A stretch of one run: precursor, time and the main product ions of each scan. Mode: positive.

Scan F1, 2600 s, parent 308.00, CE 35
<pre>
106.07 -> 108
175.01 -> 832
180.20 -> 285
201.97 -> 2905
208.09 -> 845
209.08 -> 1001
216.07 -> 229
222.94 -> 251
238.06 -> 264
240.03 -> 122
244.06 -> 9023
245.14 -> 1225
265.91 -> 5776
279.98 -> 9999
</pre>

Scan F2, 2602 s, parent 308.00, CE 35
<pre>
175.10 -> 782
180.02 -> 292
202.00 -> 2898
208.08 -> 677
209.10 -> 831
216.09 -> 254
223.04 -> 210
238.02 -> 295
239.96 -> 125
244.01 -> 8393
245.13 -> 1109
265.96 -> 5336
279.97 -> 9999
</pre>

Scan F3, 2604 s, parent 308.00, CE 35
<pre>
175.08 -> 945
180.15 -> 352
201.96 -> 2939
208.08 -> 778
209.17 -> 997
216.11 -> 232
222.96 -> 242
237.93 -> 330
240.09 -> 116
244.06 -> 9276
245.06 -> 1175
265.94 -> 5468
279.99 -> 9999
</pre>

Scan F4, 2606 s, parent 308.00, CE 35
<pre>
175.00 -> 832
180.08 -> 333
202.03 -> 2761
208.07 -> 823
209.17 -> 963
216.08 -> 199
222.95 -> 261
238.07 -> 282
244.03 -> 8734
245.11 -> 1220
265.99 -> 5400
280.02 -> 9999
</pre>

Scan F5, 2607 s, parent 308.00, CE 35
<pre>
175.00 -> 823
180.06 -> 352
201.97 -> 2873
208.09 -> 757
209.09 -> 914
216.16 -> 251
222.95 -> 173
238.05 -> 404
240.05 -> 109
244.08 -> 9447
245.14 -> 1269
265.96 -> 5615
280.02 -> 9999
</pre>

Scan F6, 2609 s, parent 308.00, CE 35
<pre>
106.09 -> 108
174.99 -> 958
180.06 -> 407
202.01 -> 2780
208.10 -> 699
209.08 -> 964
216.00 -> 266
223.01 -> 263
238.04 -> 316
244.09 -> 9257
245.06 -> 1339
265.95 -> 5610
280.02 -> 9999
</pre>

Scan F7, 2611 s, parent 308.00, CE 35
<pre>
175.03 -> 975
180.12 -> 384
202.00 -> 3093
208.08 -> 759
209.11 -> 919
216.02 -> 240
223.03 -> 250
238.02 -> 328
240.10 -> 118
244.09 -> 9296
245.18 -> 1258
265.97 -> 5678
280.03 -> 9999
</pre>

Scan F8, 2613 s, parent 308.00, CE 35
<pre>
106.17 -> 104
174.96 -> 835
180.15 -> 302
202.08 -> 2876
208.11 -> 750
209.20 -> 903
216.06 -> 238
223.05 -> 242
238.00 -> 274
244.06 -> 9057
245.04 -> 1217
265.95 -> 5419
280.00 -> 9999
</pre>

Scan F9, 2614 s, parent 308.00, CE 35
<pre>
106.15 -> 102
175.02 -> 853
180.04 -> 340
202.07 -> 2942
208.10 -> 820
209.18 -> 918
216.07 -> 233
223.08 -> 215
238.08 -> 241
244.07 -> 8930
245.08 -> 1149
265.94 -> 5419
279.98 -> 9999
</pre>

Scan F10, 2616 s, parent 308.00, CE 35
<pre>
175.05 -> 848
180.06 -> 323
201.98 -> 2912
208.07 -> 773
209.12 -> 927
216.13 -> 225
223.10 -> 243
238.05 -> 354
239.93 -> 113
244.07 -> 8837
245.05 -> 1217
265.96 -> 5703
280.04 -> 9999
</pre>

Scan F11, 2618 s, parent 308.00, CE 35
<pre>
175.00 -> 831
180.12 -> 311
201.98 -> 2895
208.15 -> 840
209.12 -> 954
216.09 -> 253
223.08 -> 182
238.05 -> 300
244.06 -> 9184
245.09 -> 1245
266.00 -> 5800
279.99 -> 9999
</pre>

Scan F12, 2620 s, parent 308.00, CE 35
<pre>
174.98 -> 839
180.07 -> 322
202.08 -> 2824
208.09 -> 787
209.19 -> 921
216.14 -> 187
223.09 -> 201
237.98 -> 322
244.04 -> 9018
245.14 -> 1183
265.94 -> 5444
280.01 -> 9999
</pre>

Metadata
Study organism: Jatropha curcas
Instrument: LTQ-FT (Thermo Fisher Scientific)
This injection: organism: Jatropha curcas; tissue: leaf; isolate: KDRI2022_MSR1_SSP003
Dataset: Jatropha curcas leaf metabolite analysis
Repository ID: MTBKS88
